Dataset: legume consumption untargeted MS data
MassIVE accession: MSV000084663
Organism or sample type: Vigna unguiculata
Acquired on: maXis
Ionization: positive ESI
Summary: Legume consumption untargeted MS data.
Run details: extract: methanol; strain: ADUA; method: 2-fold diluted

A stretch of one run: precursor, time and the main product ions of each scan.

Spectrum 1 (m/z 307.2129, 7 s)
mzs = [171.0144, 153.0050, 121.0130, 137.0088, 155.0191, 123.0819, 157.0010, 149.1006, 239.1111, 305.1450, 139.0248, 121.1020, 138.0086, 189.0452, 223.1152, 172.0163, 221.1012, 173.0090, 139.0023, 138.9851, 132.9672, 109.0651, 119.0853, 122.0120, 169.0873, 104.9845, 251.1259, 163.0748]
intensities = [999, 427, 390, 359, 260, 99, 88, 88, 78, 78, 75, 70, 70, 67, 65, 62, 58, 58, 55, 55, 53, 48, 47, 47, 46, 44, 44, 42]

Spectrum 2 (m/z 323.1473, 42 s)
mzs = [172.0400, 144.0453, 116.0495, 190.0493, 305.0789, 215.0812, 187.0872, 199.0488, 189.0677, 201.0674, 123.0800, 173.0439, 123.0422, 241.0601, 162.0537, 109.0651, 191.0589, 323.1461, 207.0595, 155.0212, 107.0843, 259.0694, 169.1008, 245.0540, 145.1019, 235.1338, 321.1662, 173.0732]
intensities = [999, 599, 482, 457, 330, 210, 208, 163, 161, 133, 123, 110, 93, 92, 78, 74, 70, 68, 65, 64, 62, 59, 55, 53, 51, 51, 51, 48]

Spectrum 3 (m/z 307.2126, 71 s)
mzs = [171.0145, 137.0098, 155.0201, 121.0145, 153.0044, 172.0168, 156.9980, 119.0858, 97.0644, 139.0292, 251.1247, 305.1680, 139.0090, 122.0120, 249.1117, 133.1050, 155.0000, 138.0077, 291.1543, 119.0009, 205.1026, 123.0423, 224.9614]
intensities = [999, 666, 375, 336, 272, 171, 143, 140, 103, 91, 81, 80, 79, 77, 77, 70, 65, 62, 59, 57, 57, 54, 52]

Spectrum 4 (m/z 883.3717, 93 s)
mzs = [295.1296, 166.0868, 296.1326]
intensities = [999, 246, 171]

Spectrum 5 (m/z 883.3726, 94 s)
mzs = [295.1295, 166.0869, 296.1321]
intensities = [999, 255, 159]

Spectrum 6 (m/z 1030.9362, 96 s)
mzs = [295.1298, 296.1343, 166.0870]
intensities = [999, 163, 154]

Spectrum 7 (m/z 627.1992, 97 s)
mzs = [351.0875, 333.0784, 369.0981, 624.0327, 352.0901, 295.1290, 166.0867, 627.2000, 240.0555, 222.0456, 120.0813, 498.1567, 462.1165, 625.0367]
intensities = [999, 370, 242, 218, 164, 144, 139, 110, 97, 92, 78, 68, 65, 55]

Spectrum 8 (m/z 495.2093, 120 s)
mzs = [219.0981, 120.0808, 156.0664, 202.0715, 366.1681, 267.1240, 220.1013, 251.1228, 259.1055, 237.1152, 294.2167, 90.0539, 309.1702, 201.0873, 231.1122, 255.0422, 153.0553, 130.0494, 186.0867, 203.0775]
intensities = [999, 519, 420, 305, 254, 124, 102, 91, 87, 73, 68, 67, 64, 56, 56, 56, 55, 54, 54, 53]

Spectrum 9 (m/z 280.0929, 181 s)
mzs = [124.0873, 156.0123, 204.0451, 108.0449, 92.0496, 186.0342, 213.1149, 123.0833, 125.0923, 159.1181, 205.0462, 214.1185, 122.0721, 223.0929, 95.0605, 137.0974, 97.0645, 98.9752, 109.0994, 221.1120, 93.0541, 201.0457, 206.0367, 125.0702, 139.0754, 107.0871]
intensities = [999, 525, 473, 438, 350, 300, 254, 98, 98, 71, 69, 69, 64, 62, 59, 57, 53, 50, 48, 48, 46, 46, 45, 44, 42, 41]

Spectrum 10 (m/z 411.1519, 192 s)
mzs = [186.0910, 130.0500, 203.0534, 120.0810, 249.1072, 237.1169, 233.1136, 239.0872, 166.0820, 209.0798, 84.0445, 232.0996, 121.0846, 253.1064, 197.0798, 209.1184, 145.0082]
intensities = [999, 883, 639, 467, 347, 237, 221, 195, 194, 179, 162, 155, 150, 138, 135, 132, 123]

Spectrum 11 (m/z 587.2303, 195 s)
mzs = [411.1991, 413.2145, 412.2046, 414.2189, 587.2335]
intensities = [999, 337, 202, 96, 95]

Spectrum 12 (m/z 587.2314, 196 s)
mzs = [411.2002, 413.2115, 412.2045, 414.2208, 587.2264, 311.1504, 361.0792]
intensities = [999, 407, 161, 140, 74, 47, 43]

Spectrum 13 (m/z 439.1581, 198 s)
mzs = [439.1578, 253.1470, 251.1225, 209.0773, 267.1216, 169.0221, 165.0912]
intensities = [999, 100, 76, 74, 56, 54, 44]

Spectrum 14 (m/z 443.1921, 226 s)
mzs = [120.0806, 166.0865, 135.0805, 215.1061, 187.1128, 295.1297, 233.1188, 245.1177, 203.1077, 173.0950, 186.0927, 263.1264, 121.0843, 227.1064, 217.1195, 136.0827, 296.1322, 246.1184, 234.1227, 199.1160, 131.0501, 188.1171, 232.0942, 167.0907, 279.1182, 267.1230, 147.0778, 159.1177]
intensities = [999, 539, 380, 316, 274, 264, 239, 212, 191, 161, 153, 135, 130, 119, 114, 96, 75, 75, 68, 67, 64, 63, 61, 54, 53, 50, 44, 44]

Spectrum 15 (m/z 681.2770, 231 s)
mzs = [319.1284, 301.1176, 337.1367, 302.1237, 320.1320, 259.1060, 345.1458, 204.0643, 338.1421, 206.0811, 313.1199, 122.0678]
intensities = [999, 639, 145, 142, 124, 107, 95, 79, 77, 56, 44, 40]

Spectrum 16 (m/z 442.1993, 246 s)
mzs = [120.0811, 209.0774, 186.0904, 121.0844, 231.1107, 283.1154, 223.0919, 123.0407, 313.1533, 181.0811, 97.0662, 166.0854, 295.1529, 232.0981, 267.1156, 277.1203, 211.0910, 253.1446, 439.2247, 295.1192, 195.0998]
intensities = [999, 138, 126, 116, 99, 96, 94, 77, 76, 74, 72, 71, 71, 67, 64, 51, 47, 46, 42, 41, 40]

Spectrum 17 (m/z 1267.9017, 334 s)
mzs = [260.1254, 1267.9036, 1234.8744, 1235.5487, 423.1873, 72.0827, 1234.5546, 171.1487, 242.1137, 1258.9080, 261.1286, 374.1719, 1234.2079, 1181.5488, 270.1832, 1235.2119, 86.0970, 1235.8606, 157.1013, 199.1486, 225.1626, 1258.5719, 185.0892, 1202.1849, 175.0268, 70.0641, 211.0959, 1138.8447]
intensities = [999, 512, 153, 149, 138, 135, 134, 133, 129, 108, 97, 97, 87, 83, 78, 75, 69, 68, 66, 64, 62, 62, 60, 60, 59, 57, 54, 51]

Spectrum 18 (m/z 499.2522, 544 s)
mzs = [123.0423, 181.0851, 195.1006, 137.0582, 209.0811, 235.1322, 237.1111, 197.0792, 177.0880, 253.1073, 255.1198, 123.0807, 251.1268, 295.1533, 137.0972, 121.1012, 369.1929, 193.0858, 191.1077, 179.1054, 281.1316, 109.1007, 111.0813, 311.1455, 253.1387, 283.1164, 309.1671, 169.0838]
intensities = [999, 684, 599, 491, 410, 365, 344, 329, 313, 306, 302, 293, 250, 241, 237, 229, 215, 214, 206, 203, 199, 187, 183, 177, 176, 174, 172, 172]

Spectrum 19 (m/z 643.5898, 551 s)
mzs = [171.0147, 391.3068, 123.0418, 153.0034, 329.1567, 643.5843, 137.0086, 181.0853, 155.0194, 341.1571, 392.3091, 197.0796, 209.0781, 255.1208, 137.0565, 311.1475, 121.0132, 385.1872, 195.1002, 267.1205, 223.0950, 323.1500, 251.1268, 183.0639, 339.1418, 179.1048, 123.0816, 327.1425]
intensities = [999, 736, 735, 533, 441, 440, 402, 375, 372, 368, 360, 343, 342, 338, 300, 274, 255, 248, 245, 198, 184, 179, 173, 168, 168, 164, 162, 157]

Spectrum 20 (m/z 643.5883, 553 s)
mzs = [171.0145, 137.0087, 153.0044, 329.1554, 391.3058, 643.5856, 341.1590, 181.0832, 137.0578, 237.1095, 123.0417, 121.0142, 255.1227, 197.0779, 123.0804, 155.0188, 209.0797, 325.1634, 369.1873, 195.0993, 193.0845, 121.0624, 392.3102, 211.0921, 343.1776, 267.1193, 295.1538, 323.1471]
intensities = [999, 524, 521, 460, 431, 400, 387, 353, 330, 314, 313, 312, 302, 294, 291, 248, 238, 233, 208, 189, 189, 171, 168, 166, 162, 157, 153, 150]

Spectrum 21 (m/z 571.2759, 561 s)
mzs = [123.0425, 137.0573, 209.0794, 181.0835, 237.1100, 329.1579, 295.1535, 197.0781, 195.1015, 193.0839, 325.1620, 255.1224, 267.1234, 311.1471, 253.1060, 183.0621, 123.0808, 179.0690, 97.0660, 211.0945, 251.1266, 111.0799, 309.1677, 269.1366, 179.1053, 295.1146, 283.1176, 327.1418]
intensities = [999, 614, 599, 585, 513, 493, 486, 472, 400, 388, 350, 340, 339, 335, 288, 286, 285, 283, 281, 275, 267, 260, 249, 243, 241, 235, 220, 219]

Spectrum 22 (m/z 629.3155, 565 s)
mzs = [329.1586, 123.0420, 137.0577, 209.0791, 255.1214, 197.0793, 181.0845, 195.1014, 295.1509, 237.1122, 325.1642, 171.0143, 193.0850, 355.0700, 323.1497, 267.1175, 179.1062, 211.0938, 123.0807, 309.1673, 341.1577, 223.0941, 253.1048, 311.1482, 369.1899, 309.1298, 313.1626, 383.1714]
intensities = [999, 817, 688, 656, 630, 608, 588, 572, 537, 535, 485, 412, 385, 382, 361, 350, 343, 343, 323, 310, 306, 300, 295, 289, 274, 261, 254, 252]

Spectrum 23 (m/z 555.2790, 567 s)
mzs = [123.0421, 181.0845, 237.1110, 195.0993, 295.1515, 123.0816, 193.0849, 197.0772, 251.1245, 295.1138, 253.1049, 311.2957, 255.1215, 209.0800, 311.1470, 137.0585, 307.1526, 267.1220, 221.1151, 223.0949, 177.0901, 309.1642, 139.0752, 253.1413, 309.1304, 283.1176, 121.0657, 179.1051]
intensities = [999, 738, 627, 486, 482, 452, 425, 408, 391, 389, 388, 382, 361, 348, 331, 329, 323, 319, 271, 265, 236, 226, 226, 222, 222, 207, 203, 203]

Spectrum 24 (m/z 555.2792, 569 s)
mzs = [123.0426, 237.1102, 181.0840, 197.0769, 295.1162, 137.0587, 179.1064, 179.0704, 211.0963, 553.2924, 251.1264, 123.0802, 195.1010, 311.1450, 295.1519, 267.1221, 309.1308, 223.0966, 235.1318, 193.0851, 209.0784, 269.1385, 165.0899, 97.0646, 297.1322, 323.1467, 293.1360, 351.1785]
intensities = [999, 546, 512, 473, 413, 391, 382, 377, 369, 365, 338, 337, 322, 314, 312, 293, 277, 270, 266, 257, 256, 252, 242, 230, 221, 212, 208, 208]

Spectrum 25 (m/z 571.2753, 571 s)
mzs = [123.0422, 137.0578, 181.0832, 329.1582, 197.0778, 209.0789, 195.0994, 295.1508, 325.1631, 255.1220, 311.1454, 179.0689, 123.0811, 177.0890, 237.1095, 251.1261, 569.2928, 193.0856, 239.0892, 235.1293, 327.1389, 267.1217, 313.1632, 221.1178, 179.1034, 121.1016, 279.1227, 97.0666]
intensities = [999, 513, 513, 477, 399, 376, 353, 328, 326, 322, 317, 316, 311, 270, 257, 256, 251, 239, 237, 230, 204, 204, 198, 196, 190, 184, 176, 170]

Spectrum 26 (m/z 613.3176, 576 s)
mzs = [123.0423, 181.0848, 329.1572, 237.1102, 341.1570, 197.0795, 137.0581, 295.1510, 311.1465, 209.0788, 255.1211, 195.0997, 251.1251, 123.0806, 369.1922, 179.0704, 295.1138, 193.0840, 267.1212, 253.1053, 223.0959, 183.0633, 221.1145, 235.1323, 339.1400, 323.1475, 297.1327, 307.1513]
intensities = [999, 636, 582, 552, 545, 534, 506, 495, 456, 434, 388, 369, 369, 359, 324, 315, 308, 304, 300, 298, 294, 273, 267, 257, 256, 251, 248, 233]

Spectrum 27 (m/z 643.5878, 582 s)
mzs = [171.0143, 391.3064, 137.0090, 329.1583, 643.5881, 123.0422, 153.0046, 121.0143, 209.0776, 197.0801, 341.1576, 155.0206, 181.0853, 137.0573, 255.1199, 392.3088, 195.0992, 323.1476, 267.1198, 237.1106, 407.3027, 369.1903, 311.1466, 327.1435, 387.1996, 179.1045, 385.1861, 123.0804]
intensities = [999, 682, 562, 449, 448, 446, 406, 390, 369, 309, 309, 293, 261, 260, 255, 240, 222, 207, 187, 180, 154, 149, 146, 145, 145, 144, 140, 140]

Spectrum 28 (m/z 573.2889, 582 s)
mzs = [571.4652, 123.0425, 329.1563, 197.0786, 181.0834, 195.0995, 237.1100, 137.0575, 313.1615, 209.0786, 193.0835, 311.1502, 183.0623, 573.2883, 255.1196, 123.0816, 295.1515, 267.1207, 253.1394, 293.1382, 223.0945, 139.0721, 179.1063, 515.4474, 97.0650, 323.1483, 325.1627, 111.0812]
intensities = [999, 946, 751, 697, 548, 470, 468, 403, 396, 374, 332, 305, 296, 282, 278, 273, 271, 266, 254, 231, 225, 225, 222, 216, 212, 208, 207, 203]

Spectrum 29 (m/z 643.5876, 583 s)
mzs = [171.0142, 391.3066, 137.0089, 153.0045, 643.5842, 329.1577, 123.0423, 121.0142, 181.0845, 193.0835, 155.0201, 255.1208, 341.1599, 209.0793, 392.3093, 195.0999, 137.0576, 197.0797, 123.0809, 323.1471, 251.1253, 237.1108, 223.0965, 407.3019, 295.1551, 311.1481, 179.1059, 267.1186]
intensities = [999, 600, 489, 477, 429, 384, 354, 330, 269, 265, 260, 252, 234, 228, 222, 220, 199, 175, 173, 165, 157, 151, 141, 130, 125, 124, 121, 119]

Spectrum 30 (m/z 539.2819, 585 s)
mzs = [123.0430, 123.0808, 282.2804, 181.0829, 237.1095, 295.1513, 179.1063, 195.0999, 179.0680, 262.2539, 267.1224, 209.0792, 235.1300, 295.1139, 193.0840, 281.1367, 223.0946, 279.1193, 256.2636, 251.1241, 197.0799, 323.1465, 539.2812, 293.1390, 311.2978, 109.1012, 311.1485, 265.1071]
intensities = [999, 665, 662, 659, 593, 507, 494, 493, 493, 434, 393, 392, 385, 357, 356, 356, 340, 315, 305, 303, 289, 286, 279, 277, 277, 273, 270, 269]

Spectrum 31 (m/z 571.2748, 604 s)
mzs = [123.0429, 195.1002, 181.0834, 137.0583, 123.0810, 197.0794, 329.1570, 209.0803, 255.1216, 237.1104, 311.1491, 325.1653, 193.0828, 295.1546, 211.0943, 223.0944, 251.1264, 253.1048, 179.1047, 179.0693, 267.1234, 183.0634, 97.0658, 253.1403, 295.1175, 111.0799, 113.0596, 139.0737]
intensities = [999, 623, 612, 599, 576, 525, 521, 503, 443, 440, 407, 406, 385, 341, 319, 305, 273, 264, 264, 260, 258, 256, 247, 239, 231, 225, 222, 216]

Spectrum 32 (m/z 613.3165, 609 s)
mzs = [123.0419, 329.1581, 181.0840, 195.1003, 137.0588, 295.1508, 237.1094, 255.1198, 209.0790, 311.1454, 253.1055, 197.0794, 313.1646, 123.0807, 341.1563, 113.0601, 323.1499, 613.3203, 183.0638, 179.1051, 309.1302, 351.1790, 193.0829, 267.1217, 179.0675, 211.0954, 223.0963, 239.0879]
intensities = [999, 751, 714, 667, 640, 605, 581, 561, 552, 548, 514, 496, 413, 395, 334, 330, 328, 325, 295, 293, 293, 284, 283, 280, 277, 273, 273, 271]

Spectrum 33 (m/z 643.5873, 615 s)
mzs = [171.0141, 391.3062, 137.0089, 153.0033, 329.1583, 121.0142, 643.5873, 123.0419, 155.0197, 209.0791, 255.1201, 197.0798, 137.0578, 392.3109, 123.0813, 195.1005, 181.0830, 341.1594, 311.1482, 183.0634, 641.5099, 237.1110, 295.1535, 193.0827, 407.3035, 339.1411, 223.0968, 323.1483]
intensities = [999, 743, 544, 453, 406, 388, 379, 329, 302, 300, 249, 235, 233, 206, 178, 174, 173, 158, 152, 149, 148, 144, 144, 142, 141, 130, 130, 121]

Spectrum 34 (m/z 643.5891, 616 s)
mzs = [171.0140, 391.3066, 137.0093, 153.0037, 643.5869, 155.0194, 329.1555, 121.0140, 123.0424, 341.1583, 392.3097, 181.0849, 137.0579, 209.0809, 195.1004, 255.1212, 197.0794, 641.5087, 123.0811, 237.1118, 223.0941, 407.3009, 369.1867, 177.0894, 323.1491, 97.0655, 387.2022, 193.0832]
intensities = [999, 656, 579, 569, 457, 457, 448, 444, 384, 278, 270, 262, 250, 241, 232, 209, 204, 193, 160, 159, 150, 150, 150, 142, 140, 134, 127, 124]

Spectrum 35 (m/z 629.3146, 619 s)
mzs = [329.1567, 255.1228, 123.0419, 181.0843, 171.0146, 209.0788, 123.0810, 137.0575, 237.1119, 323.1461, 341.1566, 197.0800, 627.5318, 253.1045, 295.1530, 211.0932, 311.1449, 325.1623, 195.1010, 223.0935, 193.0837, 183.0641, 137.0090, 153.0039, 313.1617, 169.0860, 367.1740, 327.1416]
intensities = [999, 705, 676, 492, 452, 450, 444, 440, 433, 432, 430, 360, 350, 347, 335, 312, 302, 286, 281, 266, 253, 245, 225, 209, 205, 201, 185, 184]

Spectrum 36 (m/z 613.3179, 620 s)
mzs = [123.0423, 237.1111, 329.1563, 311.1473, 181.0841, 195.1002, 137.0575, 209.0794, 123.0810, 253.1049, 295.1512, 197.0776, 313.1640, 193.0842, 255.1216, 341.1585, 97.0656, 369.1903, 323.1481, 183.0641, 139.0762, 121.0627, 293.1352, 223.0937, 251.1254, 163.0737, 611.3163, 123.1173]
intensities = [999, 885, 865, 797, 772, 686, 671, 664, 632, 587, 566, 563, 530, 514, 498, 495, 428, 389, 380, 372, 365, 360, 354, 321, 321, 319, 316, 309]

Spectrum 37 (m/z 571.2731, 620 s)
mzs = [123.0426, 329.1573, 181.0840, 237.1105, 209.0781, 255.1209, 311.1441, 123.0801, 295.1508, 195.0998, 223.0959, 267.1212, 97.0654, 197.0805, 137.0595, 179.1064, 193.0842, 325.1594, 137.0961, 313.1599, 139.0752, 253.1064, 309.1327, 235.1307, 183.0634, 121.1002, 179.0675, 569.3047]
intensities = [999, 956, 853, 709, 680, 637, 587, 524, 515, 509, 496, 483, 471, 462, 450, 419, 405, 384, 377, 370, 345, 342, 333, 331, 329, 328, 320, 299]

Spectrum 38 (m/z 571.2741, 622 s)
mzs = [123.0421, 329.1579, 181.0843, 237.1099, 195.1007, 255.1188, 123.0804, 137.0566, 197.0789, 267.1217, 313.1625, 209.0786, 251.1258, 253.1054, 139.0746, 295.1537, 569.2996, 193.0849, 179.0694, 223.0955, 183.0632, 235.1298, 177.0894, 99.0442, 137.0968, 311.1473, 97.0660, 179.1069]
intensities = [999, 778, 659, 579, 450, 406, 383, 367, 366, 357, 355, 348, 325, 318, 313, 307, 294, 287, 279, 279, 274, 267, 259, 257, 252, 250, 245, 238]

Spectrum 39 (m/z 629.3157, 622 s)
mzs = [329.1573, 123.0420, 627.5319, 255.1213, 123.0805, 181.0847, 197.0763, 171.0141, 137.0578, 209.0786, 311.1487, 124.0873, 195.1009, 313.1628, 237.1098, 267.1189, 295.1526, 341.1597, 253.1049, 325.1637, 571.5019, 183.0627, 223.0956, 153.0029, 627.3036, 323.1457, 179.1068, 327.1386]
intensities = [999, 543, 426, 422, 391, 347, 309, 287, 280, 276, 267, 259, 245, 227, 224, 212, 206, 201, 200, 191, 191, 183, 182, 179, 179, 177, 169, 163]

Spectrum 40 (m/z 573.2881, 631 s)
mzs = [329.1583, 123.0427, 123.0802, 197.0784, 181.0835, 97.0653, 571.4703, 255.1201, 137.0955, 137.0580, 195.0993, 183.0622, 124.0867, 295.1509, 573.2960, 237.1095, 139.0750, 311.1449, 95.0861, 223.0957, 253.1433, 179.0674, 179.1040, 193.0831, 209.0774, 115.0754, 269.1349, 169.0859]
intensities = [999, 873, 719, 649, 618, 519, 515, 465, 462, 453, 444, 434, 419, 390, 370, 363, 345, 319, 314, 306, 302, 300, 299, 298, 296, 295, 283, 278]

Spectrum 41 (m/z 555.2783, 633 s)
mzs = [123.0425, 123.0810, 181.0833, 195.1000, 255.1205, 197.0786, 137.0571, 124.0869, 237.1104, 139.0750, 295.1533, 179.0681, 267.1207, 311.1446, 179.1048, 297.1308, 309.1314, 251.1253, 183.0627, 293.1382, 223.0941, 209.0797, 295.1172, 555.2819, 177.0897, 137.0953, 121.0639, 309.1675]
intensities = [999, 656, 560, 552, 442, 435, 382, 365, 321, 316, 306, 304, 300, 281, 279, 272, 267, 264, 263, 260, 255, 248, 239, 234, 233, 229, 220, 219]

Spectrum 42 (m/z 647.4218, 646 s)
mzs = [647.4238, 591.3605, 535.2991, 479.2340, 592.3626, 536.2999, 329.1567, 255.1218, 171.0136, 123.0805, 123.0427, 197.0794, 109.1016, 181.0835, 341.1581, 183.0644, 123.1156, 195.1006, 387.1989, 209.0806, 137.0585, 311.1444, 179.1076, 97.0655, 593.3702, 169.0876, 323.1465, 644.5887]
intensities = [999, 784, 758, 340, 316, 291, 251, 220, 203, 194, 176, 153, 150, 146, 137, 135, 134, 126, 116, 106, 104, 102, 101, 95, 94, 91, 90, 85]

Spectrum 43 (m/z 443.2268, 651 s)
mzs = [123.0812, 124.0868, 255.1195, 123.0422, 443.2286, 181.0853, 137.0972, 237.1109, 137.0574, 179.1058, 139.0750, 183.0639, 97.0658, 109.1014, 109.0648, 135.0788, 195.1003, 197.0782, 99.0446, 177.0896, 209.0793, 235.1321, 165.0937, 193.0829, 179.0696, 113.0595, 169.0851, 123.1162]
intensities = [999, 557, 436, 396, 338, 332, 286, 269, 268, 251, 245, 244, 244, 215, 199, 197, 194, 193, 191, 173, 171, 164, 158, 157, 155, 153, 139, 138]

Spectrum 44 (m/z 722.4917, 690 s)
mzs = [551.3298, 607.3912, 495.2671, 663.4543, 608.3950, 552.3324, 664.4572, 496.2706, 439.2036, 685.4370, 609.3966, 665.4599, 553.3334, 497.2749, 440.2096]
intensities = [999, 894, 856, 645, 392, 369, 326, 270, 185, 147, 82, 69, 61, 53, 52]

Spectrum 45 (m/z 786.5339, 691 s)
mzs = [124.0874, 607.3925, 551.3293, 663.4524, 495.2682, 608.3941, 552.3336, 664.4564, 496.2695, 125.0911, 439.2045, 665.4655, 609.4010, 255.1204]
intensities = [999, 412, 407, 364, 263, 212, 197, 164, 101, 67, 55, 42, 41, 41]

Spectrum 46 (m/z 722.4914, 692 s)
mzs = [495.2667, 551.3295, 607.3917, 663.4539, 552.3337, 608.3956, 496.2706, 664.4577, 439.2043, 685.4368, 609.3974, 553.3353, 440.2068, 497.2726, 665.4641]
intensities = [999, 953, 793, 497, 372, 325, 314, 238, 200, 120, 75, 63, 56, 54, 53]

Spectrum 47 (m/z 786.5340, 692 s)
mzs = [124.0874, 607.3911, 551.3286, 663.4546, 495.2661, 608.3950, 552.3328, 664.4579, 496.2693, 125.0909, 665.4605, 122.0972, 439.2075, 553.3363]
intensities = [999, 450, 441, 365, 281, 200, 166, 158, 105, 72, 53, 47, 44, 41]

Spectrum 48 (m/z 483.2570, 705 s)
mzs = [124.0877, 237.1088, 123.0429, 181.0837, 123.0811, 295.1530, 195.1017, 193.0845, 255.1180, 177.0897, 123.1173, 251.1245, 223.0937, 293.1365, 179.1050, 481.2430, 197.0783, 121.1001, 483.2570, 221.1129, 137.0969, 209.0794, 239.0907, 183.0639, 481.2780, 351.1825, 191.0674, 165.0512]
intensities = [999, 374, 333, 269, 235, 225, 220, 196, 178, 176, 171, 155, 149, 144, 143, 141, 138, 135, 135, 132, 129, 129, 127, 120, 119, 110, 110, 109]

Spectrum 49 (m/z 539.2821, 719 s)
mzs = [282.2799, 283.2829, 299.3065, 281.2968, 181.0844, 123.0425, 237.1093, 124.0876, 195.1004, 193.0834, 223.0970, 295.1519, 251.1274, 209.0790, 293.1712, 137.0586, 235.1305, 537.2565, 123.0787, 267.1230, 179.1036, 197.0788, 300.3068, 177.0902, 253.1026, 539.2902]
intensities = [999, 208, 208, 198, 109, 91, 90, 82, 73, 72, 66, 64, 60, 55, 54, 52, 49, 48, 47, 46, 45, 45, 43, 43, 42, 42]

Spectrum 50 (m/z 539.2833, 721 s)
mzs = [282.2806, 299.3063, 123.0432, 283.2852, 281.2969, 295.1506, 124.0865, 237.1120, 235.1323, 181.0839, 137.0578, 123.0814, 251.1268, 209.0798, 179.1068, 537.2687, 293.1756, 221.1134, 295.1165, 279.1238, 179.0676, 284.2957, 177.0897, 195.1008, 223.0938, 293.1359, 267.1212, 409.2161]
intensities = [999, 247, 181, 143, 141, 112, 108, 97, 94, 82, 71, 65, 64, 63, 57, 53, 51, 51, 51, 49, 47, 46, 46, 45, 45, 45, 44, 42]

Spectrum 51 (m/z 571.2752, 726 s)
mzs = [329.1571, 123.0424, 197.0787, 255.1212, 181.0832, 137.0575, 311.1458, 193.0832, 209.0804, 569.2917, 325.1593, 313.1631, 267.1205, 223.0931, 251.1256, 341.1585, 207.1003, 571.2793, 237.1080, 253.1058, 195.0987, 307.1530, 269.1346, 179.0680, 327.1405, 309.1295, 221.1155, 330.1617]
intensities = [999, 684, 639, 622, 614, 406, 361, 352, 315, 294, 290, 290, 243, 240, 239, 232, 231, 212, 210, 209, 208, 193, 193, 187, 158, 156, 154, 154]
